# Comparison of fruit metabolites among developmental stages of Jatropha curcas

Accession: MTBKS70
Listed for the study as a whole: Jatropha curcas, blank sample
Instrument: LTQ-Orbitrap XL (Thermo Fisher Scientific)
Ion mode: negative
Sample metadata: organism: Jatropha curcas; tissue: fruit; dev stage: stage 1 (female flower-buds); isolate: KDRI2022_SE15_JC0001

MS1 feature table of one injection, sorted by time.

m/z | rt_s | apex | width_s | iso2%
565.050 | 959 | 1.5e5 | 7 | -
865.295 | 959 | 1.4e5 | 85 | -
697.210 | 961 | 7.5e5 | 57 | -
659.393 | 961 | 4.7e5 | 88 | -
1145.684 | 961 | 4.3e5 | 59 | -
1178.428 | 961 | 3.4e5 | 85 | -
508.178 | 963 | 1.2e6 | 12 | -
1027.249 | 963 | 4.6e5 | 16 | 24
143.035 | 963 | 4.3e5 | 12 | -
440.927 | 963 | 4.2e5 | 84 | 49
438.930 | 963 | 3.1e5 | 59 | -
384.078 | 963 | 2.9e5 | 54 | -
781.051 | 963 | 2.0e5 | 90 | -
394.107 | 965 | 1.0e6 | 59 | -
161.045 | 965 | 1.0e6 | 308 | -
264.967 | 965 | 4.6e5 | 92 | -
366.082 | 965 | 3.6e5 | 7 | -
266.964 | 965 | 3.1e5 | 62 | -
413.165 | 965 | 1.4e5 | 7 | -
645.129 | 967 | 1.2e6 | 9 | 5
568.070 | 967 | 7.6e5 | 57 | -
875.324 | 967 | 7.0e5 | 61 | -
832.185 | 967 | 4.1e5 | 10 | -
519.053 | 967 | 4.1e5 | 9 | -
821.233 | 967 | 3.5e5 | 7 | -
529.082 | 967 | 2.3e5 | 9 | -
1179.430 | 967 | 1.6e5 | 85 | -
546.072 | 967 | 1.5e5 | 7 | -
703.045 | 967 | 1.4e5 | 10 | 79
463.087 | 970 | 1.7e5 | 9 | -
897.186 | 972 | 7.5e5 | 10 | 15
351.129 | 972 | 3.4e5 | 9 | -
525.035 | 973 | 1.1e6 | 9 | 55
368.061 | 973 | 5.4e5 | 10 | -
299.077 | 973 | 4.8e5 | 9 | -
647.116 | 973 | 3.4e5 | 9 | -
597.181 | 973 | 2.5e5 | 9 | -
125.024 | 973 | 2.4e5 | 10 | -
960.248 | 973 | 1.7e5 | 7 | -
643.186 | 973 | 1.6e5 | 7 | -
